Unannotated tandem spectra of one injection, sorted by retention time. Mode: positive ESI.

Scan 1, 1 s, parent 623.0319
146.0011/136
251.8911/138
287.9421/138
290.9247/132
393.9686/430
395.9701/142
413.9864/136
415.9765/152
455.9836/242
457.1011/154
475.9920/411
477.9952/342
502.7880/136
540.0059/999
541.0110/167
558.0175/459
559.0272/154
623.0334/758

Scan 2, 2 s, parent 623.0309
125.9956/224
150.0349/106
270.9764/119
289.9419/186
333.9500/156
371.9776/116
373.9736/138
413.9792/362
415.9697/189
455.9880/375
457.9902/245
475.9922/241
477.9928/422
540.0079/605
558.0112/387
588.5901/110
602.8589/117
623.0294/999

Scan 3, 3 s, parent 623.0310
332.0257/119
333.9554/187
334.9370/124
351.9819/126
372.9439/121
393.9705/229
395.9660/138
413.9751/133
415.9807/149
455.9825/126
475.9875/122
477.9876/331
478.9995/175
540.0062/787
541.0121/138
558.0190/163
620.9932/133
623.0328/999

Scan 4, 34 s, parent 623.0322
226.9907/174
246.0073/155
317.2137/177
351.9604/329
352.9395/184
375.9882/157
393.9636/235
414.0024/300
415.9756/356
430.2031/210
455.9893/375
457.9875/198
475.9969/295
477.9899/448
540.0056/803
558.0056/300
559.0195/189
623.0335/999

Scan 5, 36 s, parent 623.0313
124.0038/113
269.9441/187
289.9428/171
290.9294/132
331.9596/156
351.9632/127
354.9466/149
393.9715/198
395.9702/123
413.9762/234
415.9740/137
455.9934/177
475.9958/255
477.9916/178
540.0079/717
541.0079/262
558.0176/329
623.0308/999

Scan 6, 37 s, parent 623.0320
188.0083/113
206.7764/108
286.9411/119
309.9521/208
312.9268/110
349.9595/119
351.9597/110
353.9566/124
393.9799/142
455.9879/182
475.9856/237
477.9901/347
478.9734/205
500.8957/115
540.0082/999
558.0162/353
559.0144/137
623.0342/988

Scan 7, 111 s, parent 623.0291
125.9945/194
274.9417/150
316.0677/150
331.9495/150
337.9453/141
351.9612/137
353.9525/166
393.9678/439
413.9879/201
414.0593/145
458.0002/157
475.9933/177
477.9875/198
540.0065/999
541.0044/262
558.0117/421
559.0115/163
623.0339/781

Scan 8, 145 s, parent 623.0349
111.8881/177
129.0095/210
245.9420/169
268.9875/261
291.9409/172
354.9603/208
393.9687/359
413.9723/287
449.9094/169
455.9792/615
477.9854/633
508.4381/167
538.0132/241
540.0010/999
541.0102/215
558.0170/389
621.2217/172
623.0293/956

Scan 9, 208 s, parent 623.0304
125.9920/271
289.9433/169
353.9548/162
359.9245/160
391.9661/261
393.9727/240
395.9700/213
413.9742/257
455.9830/254
459.7654/157
475.9910/281
477.9869/450
478.0168/295
538.0103/206
540.0076/786
541.0060/206
558.0237/189
623.0312/999

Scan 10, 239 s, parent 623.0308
210.9243/144
220.1074/144
245.9438/202
246.9216/224
266.9307/127
290.9240/131
331.9563/135
332.9609/157
393.9668/220
413.9654/147
415.9710/184
455.9879/218
477.9892/379
478.9815/169
540.0070/688
558.0149/339
588.1511/129
623.0286/999

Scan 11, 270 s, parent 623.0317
125.9929/178
206.9661/183
246.9218/210
289.9436/289
331.9485/280
351.9575/304
393.9675/180
395.9726/162
415.9721/178
455.9877/289
475.9894/212
477.9924/623
478.9890/178
518.0166/176
540.0060/776
540.0577/201
558.0088/483
623.0369/999

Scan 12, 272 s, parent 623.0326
101.9888/102
269.9402/101
331.9504/145
351.9642/180
353.9558/142
373.9636/126
393.9676/193
413.9792/105
415.9774/243
452.2862/102
455.9818/211
476.0090/142
477.9874/264
486.1597/101
540.0054/999
541.0118/233
558.0143/327
623.0336/681

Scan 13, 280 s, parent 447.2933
82.9470/87
123.1154/92
164.9212/98
164.9843/103
190.9634/100
208.9801/96
212.9761/132
243.0480/94
246.9885/105
255.1701/80
264.9274/76
308.8818/101
336.8788/94
345.2229/78
349.0116/80
363.4062/92
371.2620/94
447.2970/999

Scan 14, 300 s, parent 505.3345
141.0903/112
202.1093/112
210.0131/112
218.8647/100
220.0485/118
225.0362/114
225.1466/105
244.8768/105
293.0646/134
303.9825/100
321.2056/130
340.8308/118
355.0387/96
375.8957/109
387.1514/105
415.0791/96
436.8542/121
505.3343/999

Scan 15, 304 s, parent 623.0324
268.9514/184
287.9520/160
289.9410/210
331.0666/162
349.9604/197
413.9815/179
414.9576/162
415.9739/212
457.9761/186
475.9872/225
476.0017/221
477.9874/238
478.9832/194
540.0018/907
541.0029/177
558.0257/588
620.0673/164
623.0299/999

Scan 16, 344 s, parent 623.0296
151.0299/112
182.9592/132
187.9618/127
206.9791/125
248.9786/127
265.9474/132
274.9286/127
286.9879/125
292.9147/119
331.9531/141
393.9742/148
413.9756/121
475.9886/199
477.9940/353
540.0054/930
541.0100/154
558.0162/731
623.0302/999

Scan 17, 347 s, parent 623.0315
245.9466/198
254.9239/228
267.9427/178
287.9453/231
289.9412/247
307.9673/181
309.9590/184
351.9643/423
352.9389/181
353.9481/184
393.9687/258
413.9738/475
477.9913/450
540.0041/678
551.2059/187
558.0133/497
621.4152/302
623.0321/999

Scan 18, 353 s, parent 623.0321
123.9971/275
212.9241/442
250.9078/278
269.9728/283
393.9736/541
413.9760/513
414.0472/290
415.9703/585
455.9939/517
475.9930/366
477.9955/354
537.9992/298
540.0023/915
541.0099/398
558.0228/501
617.3580/283
621.4139/370
623.0301/999

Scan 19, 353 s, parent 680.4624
172.9893/164
178.1357/190
181.1008/182
188.9580/197
196.9263/230
233.1627/157
355.1812/153
400.6913/237
403.2500/175
419.8230/182
430.8672/168
443.3305/149
484.8194/146
548.0836/186
558.6655/160
618.0299/139
643.0311/149
680.4655/999

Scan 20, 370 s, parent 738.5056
116.9161/243
118.0948/243
129.0975/251
131.0017/235
157.1217/222
173.1147/202
265.0634/239
314.9448/198
353.9683/202
410.8054/230
449.1209/295
460.7677/206
512.8894/218
635.0411/202
639.0097/202
644.0096/239
679.0746/226
738.5145/999

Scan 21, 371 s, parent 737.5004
115.0387/83
123.1177/96
164.0028/100
184.0742/148
185.0788/90
191.0294/131
203.0543/96
235.1824/96
256.8272/105
332.8486/76
379.0471/98
463.6610/76
488.9863/87
512.0075/139
581.0813/81
640.4779/105
730.0361/118
737.5007/999

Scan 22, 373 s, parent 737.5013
69.9495/111
117.0923/151
119.0666/137
171.1222/142
177.1658/118
184.0723/260
200.1387/130
231.0577/123
305.3285/135
398.2516/111
490.0371/140
518.8623/114
530.8346/118
550.8042/128
600.8201/121
625.7576/111
679.9758/111
737.4955/999

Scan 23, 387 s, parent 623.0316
121.0181/181
204.9794/179
269.9336/195
331.9474/187
336.7221/215
393.9715/257
394.0107/179
413.9784/229
415.9747/187
452.7597/179
455.9872/346
475.9919/279
477.9888/642
540.0074/999
541.0110/268
545.2020/226
558.0135/564
623.0273/924

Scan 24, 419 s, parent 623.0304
105.9860/174
125.9906/140
185.9507/134
268.9189/147
270.9764/154
290.9223/134
331.9512/149
351.9589/140
413.9905/140
416.9483/132
475.9953/190
477.9851/149
478.0734/136
540.0049/475
541.0117/196
542.9301/132
558.0122/297
623.0305/999

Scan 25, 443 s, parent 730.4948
87.0408/147
99.0848/189
120.0905/109
135.1197/118
147.1152/99
153.1406/111
183.0668/113
184.0742/999
321.2767/109
338.2228/122
552.4010/132
552.5178/126
559.1539/124
589.5133/300
590.5145/166
591.5379/365
592.5367/145
593.5352/109

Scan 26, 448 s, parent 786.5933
80.8745/134
130.0296/127
164.9153/121
184.0749/999
195.0088/89
204.9763/101
222.0818/121
352.2871/134
438.4342/123
543.5098/148
600.4970/130
605.5379/244
635.1859/139
661.1006/105
666.4627/94
689.6550/96
725.5897/103
726.5560/210

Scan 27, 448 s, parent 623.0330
103.0111/212
131.0859/194
167.9955/203
266.9243/222
289.9490/178
306.9042/175
331.9585/184
391.9850/278
393.9739/225
396.3737/200
415.9770/243
455.9841/228
475.9865/184
477.9908/228
540.0068/999
558.0070/206
611.6614/184
623.0302/849

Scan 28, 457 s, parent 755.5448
46.9956/118
146.9776/137
157.1217/86
159.0888/110
184.0731/999
189.0864/89
304.9710/110
331.2728/137
368.3454/118
374.0018/131
385.1748/88
534.9924/108
593.5872/95
599.1308/89
603.2786/95
605.3114/91
724.4982/120
751.3344/108

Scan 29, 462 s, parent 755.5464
86.0969/90
146.9841/94
184.0742/999
195.0229/84
208.1104/92
272.1820/151
302.8330/94
313.1554/90
338.8484/84
342.1607/107
442.2722/94
493.7673/113
570.5161/88
579.1805/84
613.5272/88
614.5164/113
614.5557/84
739.4709/90

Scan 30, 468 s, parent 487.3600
128.9508/71
134.9997/98
140.0840/82
163.0725/120
164.9283/80
184.0743/100
184.1309/109
187.1562/82
189.9759/84
242.9367/66
245.0637/77
311.2553/132
313.3384/102
371.1666/75
377.7674/82
377.9026/79
485.3406/75
487.3629/999

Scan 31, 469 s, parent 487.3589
161.0959/85
166.0892/72
169.1234/75
196.0291/65
202.1037/75
244.8893/102
269.1015/44
280.8687/75
445.2831/80
485.3098/74
487.3559/999

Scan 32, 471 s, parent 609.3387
172.0181/76
177.1277/89
178.1304/79
184.0716/87
209.1068/92
239.0915/114
267.0121/94
310.3056/76
324.3235/86
349.1976/73
364.3279/92
395.2586/84
429.3255/73
477.2379/79
478.3286/81
486.9973/73
595.3080/119
609.3397/999

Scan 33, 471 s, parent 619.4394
156.1466/324
175.0872/319
185.9534/313
259.9363/356
264.2712/313
285.9486/324
289.9390/303
372.9572/393
373.9713/335
395.9922/377
402.3923/308
413.9774/425
426.1107/340
455.9883/383
466.4776/287
540.0060/935
547.8138/298
619.4473/999

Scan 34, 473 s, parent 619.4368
168.0113/350
188.0904/268
205.0395/330
206.0112/340
248.9284/288
264.2740/278
271.2158/299
299.9864/288
321.2418/288
393.9775/340
396.9485/299
413.9807/525
477.9884/850
540.0041/937
540.1091/268
558.0352/386
558.0886/422
619.4440/999

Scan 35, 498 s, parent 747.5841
95.0836/131
111.1198/127
115.1261/135
124.9974/122
149.1329/115
184.0750/999
185.0741/269
202.9637/142
342.3004/122
482.3670/115
489.2721/122
510.7263/122
577.5408/142
603.5128/127
604.5325/171
605.5457/519
606.5530/215
666.2192/131

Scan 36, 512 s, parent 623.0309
133.0986/362
136.1222/368
162.9988/333
184.0769/432
249.9924/327
264.2713/374
282.2877/380
331.9535/386
410.1490/351
414.9577/351
437.0912/339
477.9941/514
518.0073/351
540.0034/946
540.9992/380
542.6799/380
619.3613/339
623.0331/999

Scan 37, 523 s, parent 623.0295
264.2718/892
282.2774/999
283.2825/333
290.9228/312
291.1147/365
292.0107/322
339.1449/365
375.9613/392
412.0635/354
432.0440/317
455.9949/408
457.9679/312
477.9891/510
540.0109/956
557.9798/306
558.0228/709
620.4389/322
623.0385/607

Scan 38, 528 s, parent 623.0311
142.0293/163
248.9845/163
264.2684/443
265.2666/230
287.0286/172
290.0067/204
371.9842/198
374.9368/169
477.9883/315
496.0670/163
509.4874/169
537.4645/169
540.0054/315
541.0173/242
558.0319/239
574.4161/192
607.9066/163
623.0339/999

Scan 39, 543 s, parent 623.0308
80.9514/330
115.0836/330
140.0627/340
252.2659/645
264.2701/999
265.2746/433
309.9483/330
311.9533/389
312.9477/315
331.9484/394
373.9556/335
393.9711/418
540.0057/906
540.9971/379
558.0120/675
563.3876/340
564.5631/349
623.0364/979

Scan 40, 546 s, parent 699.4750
117.0912/236
157.1131/147
172.0207/159
175.1283/141
184.0749/999
186.1216/119
215.1489/107
234.1777/133
244.1652/131
265.2546/129
313.1942/121
355.0690/113
393.3365/123
398.7521/139
537.2390/121
537.4694/115
561.0128/111
685.6906/111

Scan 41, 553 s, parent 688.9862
113.0645/108
117.0989/116
175.1338/217
184.0823/130
204.1663/128
204.9794/137
237.2249/206
244.1682/126
335.2866/114
530.9313/128
548.6096/98
549.4881/999
549.5474/103
550.4907/408
551.5017/706
552.5092/98
562.9681/101
667.0640/105

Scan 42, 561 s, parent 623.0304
79.0544/373
143.0023/145
250.9740/155
252.2668/147
264.2710/408
265.2744/434
291.9348/155
307.9989/147
312.9234/147
413.9891/195
415.9745/167
455.9949/274
475.9835/180
477.9823/500
540.0057/542
558.0142/155
587.4528/147
623.0305/999

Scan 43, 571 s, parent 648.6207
109.1009/129
142.9405/136
179.1799/143
225.1109/119
262.2490/204
264.0903/150
264.2665/999
265.2739/276
266.2688/136
282.2828/164
292.2996/185
299.1946/117
317.2599/187
334.7190/157
476.9297/138
505.3232/140
517.5144/119
630.5959/131

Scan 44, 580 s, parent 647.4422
87.0428/256
133.0919/130
211.0546/194
214.1327/147
233.1720/123
242.2812/137
250.9805/125
252.2670/147
264.2665/999
265.2708/163
282.8146/137
468.9758/140
485.3235/156
550.4928/123
612.3754/111
630.6814/156
644.4561/118
645.4789/178

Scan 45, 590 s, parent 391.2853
84.0825/111
99.0434/81
121.0381/103
149.0246/999
150.0259/103
151.0252/65
159.1216/108
163.1436/75
184.0716/74
189.1221/74
203.2386/70
219.0531/81
230.1524/72
264.0968/74
265.2805/96
333.1535/69
371.1897/74
389.2550/91

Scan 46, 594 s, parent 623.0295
135.1221/125
208.0244/99
249.1727/104
252.2673/146
264.2693/999
265.2727/355
267.9516/113
282.2796/452
283.2941/106
336.4049/115
455.9937/161
457.0035/154
540.0075/374
558.0148/108
587.5153/103
619.6050/110
620.3641/141
623.0322/440

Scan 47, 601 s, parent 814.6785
105.0712/99
184.0732/999
184.1229/104
185.0737/108
186.1243/131
207.9976/209
264.2701/274
265.2728/134
276.2408/108
474.1339/112
577.5010/116
616.6010/164
617.6157/139
634.6066/142
635.6201/153
643.5223/100
752.5125/140
811.5880/150

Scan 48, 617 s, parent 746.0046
115.0856/243
121.0991/199
167.1952/207
175.1372/221
184.0732/538
200.1257/224
203.1226/284
215.1430/199
234.1770/218
258.3044/199
287.1735/191
327.1864/199
369.2236/177
475.2798/246
516.3257/183
603.5387/999
604.5333/257
605.5508/314

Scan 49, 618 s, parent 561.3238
139.0976/99
216.2290/57
240.1315/56
264.2679/60
281.2906/140
282.2793/519
299.3065/175
309.3319/95
310.3112/999
322.2040/79
327.3401/183
333.7813/58
399.1847/52
515.3253/129
558.5578/60
559.3806/250
559.5154/100
561.3203/418

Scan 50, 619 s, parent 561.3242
67.0460/101
121.0991/105
123.1244/117
251.1347/125
265.2707/108
281.2939/249
282.1128/100
282.2812/698
299.3068/395
310.2111/120
310.3106/999
327.3393/304
339.2622/105
457.2736/182
516.3292/163
559.3808/285
559.5188/170
561.3284/311

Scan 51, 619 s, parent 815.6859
99.0810/159
115.0771/159
184.0727/999
186.1216/344
196.8622/194
207.9950/199
215.1460/190
264.2694/679
265.2757/405
283.2859/204
604.6225/215
616.6091/243
617.6060/182
618.6097/222
634.6132/269
635.6114/199
643.5153/166
676.6219/204

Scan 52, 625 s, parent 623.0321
245.9359/188
264.2676/999
269.9469/198
282.2755/211
283.2861/193
289.9407/214
293.3066/177
393.9704/185
413.9732/219
475.9940/508
477.9899/352
540.0032/574
558.0123/256
619.3515/284
620.3832/245
621.3810/190
621.4175/167
623.0403/697

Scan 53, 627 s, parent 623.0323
82.0659/267
115.0899/260
119.0797/225
133.1032/253
135.1128/229
264.2682/999
265.2757/378
282.2812/399
349.9764/219
393.9691/271
413.9621/278
475.9948/302
477.9982/312
540.0016/777
558.0118/278
620.3674/323
621.4231/597
623.0370/447

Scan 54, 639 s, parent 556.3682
128.0652/599
133.0849/856
151.0593/599
175.1108/870
183.1127/671
270.2865/642
299.0708/656
318.3016/585
321.2021/728
351.1914/628
358.2560/628
367.2057/628
398.9782/614
448.2915/728
502.4227/999
517.0577/571
538.5019/742
554.5479/614

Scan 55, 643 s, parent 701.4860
82.9490/187
98.9861/147
113.1322/150
116.0838/169
175.1311/173
177.1238/178
200.1278/150
203.1282/173
215.1465/150
319.2133/278
320.1168/159
430.2902/145
563.5030/999
564.5045/192
643.5226/254
644.5342/183
699.4618/154
701.4885/164

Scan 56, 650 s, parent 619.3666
143.1069/271
184.8896/229
208.9631/208
241.1029/208
250.2547/211
264.2693/689
265.2675/204
282.2779/390
291.9768/243
361.3555/211
394.9623/225
415.9424/218
455.9912/267
477.9905/218
540.0057/482
574.3562/211
617.3884/292
619.3685/999

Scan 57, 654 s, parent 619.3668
264.2679/579
282.2817/229
290.9281/225
354.3612/243
429.2719/221
475.2164/225
476.0098/335
477.9915/409
490.2928/236
518.6183/240
540.0118/442
558.0408/229
573.4070/247
616.5767/335
617.4200/269
617.5540/310
617.5868/302
619.3691/999

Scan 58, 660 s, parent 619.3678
106.9646/157
264.2614/280
282.2761/185
339.3431/160
353.9502/177
399.2131/174
451.0067/160
475.9920/188
477.9843/231
516.3083/183
516.5252/194
558.0228/183
572.6032/174
573.3407/174
574.3693/205
591.9718/183
614.8080/174
619.3663/999

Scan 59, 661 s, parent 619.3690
219.9956/202
254.9199/205
262.2654/222
269.2976/185
270.9966/226
310.2781/246
352.8815/175
353.9615/171
361.2737/175
421.2342/171
446.5222/188
540.0118/383
541.9495/171
616.5712/370
617.4528/188
617.5164/222
617.5785/287
619.3620/999

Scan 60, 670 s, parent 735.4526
120.9700/130
140.9605/141
164.0070/158
182.0195/125
183.9529/125
184.0754/999
226.9578/128
273.1831/121
364.2140/121
465.3362/121
591.5456/199
599.4934/119
618.5093/156
668.6030/125
690.4528/123
697.4448/123
731.5461/136
735.4479/670

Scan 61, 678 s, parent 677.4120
133.0967/162
169.0488/120
171.0994/106
257.2231/120
264.2725/132
292.2935/102
342.7686/125
362.2789/102
493.4815/118
562.7526/95
578.5316/99
579.5122/92
617.5137/92
631.4113/113
674.3966/106
674.5256/97
674.6596/95
677.4086/999

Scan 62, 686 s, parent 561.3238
133.1008/142
165.9149/133
183.0749/183
198.8668/126
280.9918/181
281.2951/121
282.2760/140
303.2827/133
310.3114/140
330.8459/119
446.1514/121
503.2555/137
532.6315/130
558.5458/151
559.0153/121
559.3824/999
559.5197/517
561.3258/574

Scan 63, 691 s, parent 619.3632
133.0873/214
148.9705/214
186.1244/247
244.0504/280
262.2499/456
263.2480/210
264.2663/428
369.1880/263
389.2511/230
431.3051/230
477.9845/321
535.9084/267
540.0078/514
545.4160/267
561.3474/218
573.3614/317
614.6056/259
619.3651/999

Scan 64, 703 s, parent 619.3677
80.9481/144
117.9591/138
200.0635/178
206.8941/133
226.9615/138
244.2093/151
254.9361/154
264.2690/268
265.2747/175
270.0096/167
314.0822/141
342.1949/138
477.9857/154
558.5215/239
573.3754/149
617.3895/189
617.5179/151
619.3725/999

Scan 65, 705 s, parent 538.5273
169.8972/109
177.0469/90
184.8869/95
212.2343/104
256.2653/86
264.2676/304
265.2625/164
266.9796/86
281.3003/116
282.2779/999
283.2748/191
284.2937/116
299.2990/221
318.7841/162
336.8283/90
408.7807/124
489.4261/86
536.6141/86

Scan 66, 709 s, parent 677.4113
106.9502/136
147.0529/136
162.9916/172
216.9257/157
218.9300/164
264.2730/175
292.3031/131
312.2984/136
392.3482/154
392.7933/136
392.9785/154
407.2686/159
422.0998/141
634.6270/134
640.9122/141
644.3438/151
674.6701/146
677.4108/999

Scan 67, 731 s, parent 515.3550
145.1093/125
255.2058/127
256.2676/127
274.2758/129
280.8761/143
289.2327/100
307.7973/97
318.7921/102
336.8106/156
371.2479/102
461.4904/106
469.3174/140
470.3216/111
478.2949/106
512.4858/104
513.3522/120
513.4165/156
515.3575/999

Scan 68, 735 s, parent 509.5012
79.0560/188
177.2159/129
200.0007/153
225.2357/156
241.1548/146
243.8542/146
248.1723/119
254.2478/317
281.2948/232
282.2766/999
283.2572/180
283.2871/245
300.3022/158
301.1882/124
336.8018/131
381.7954/141
397.8070/141
507.0127/173

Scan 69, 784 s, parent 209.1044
81.0482/168
89.0516/141
96.0691/135
111.0907/110
123.0804/141
124.0859/90
132.0643/119
133.0782/130
150.0667/999
150.0936/144
151.0236/85
151.0694/112
166.0947/108
168.0696/146
192.0619/99
196.0573/112
209.1042/103

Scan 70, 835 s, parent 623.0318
230.9944/163
331.9590/194
373.9805/185
393.9751/185
413.9835/211
415.9631/176
455.9947/527
458.0538/157
476.0005/268
477.9908/259
479.9732/150
515.2693/174
540.0082/886
541.0144/172
558.0132/292
577.8228/161
602.0262/146
623.0346/999

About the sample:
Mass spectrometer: maXis
This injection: run type: blank
Title: CF Strains ASM Media
Keywords: Cystic Fibrosis, isolates, pathogen
MassIVE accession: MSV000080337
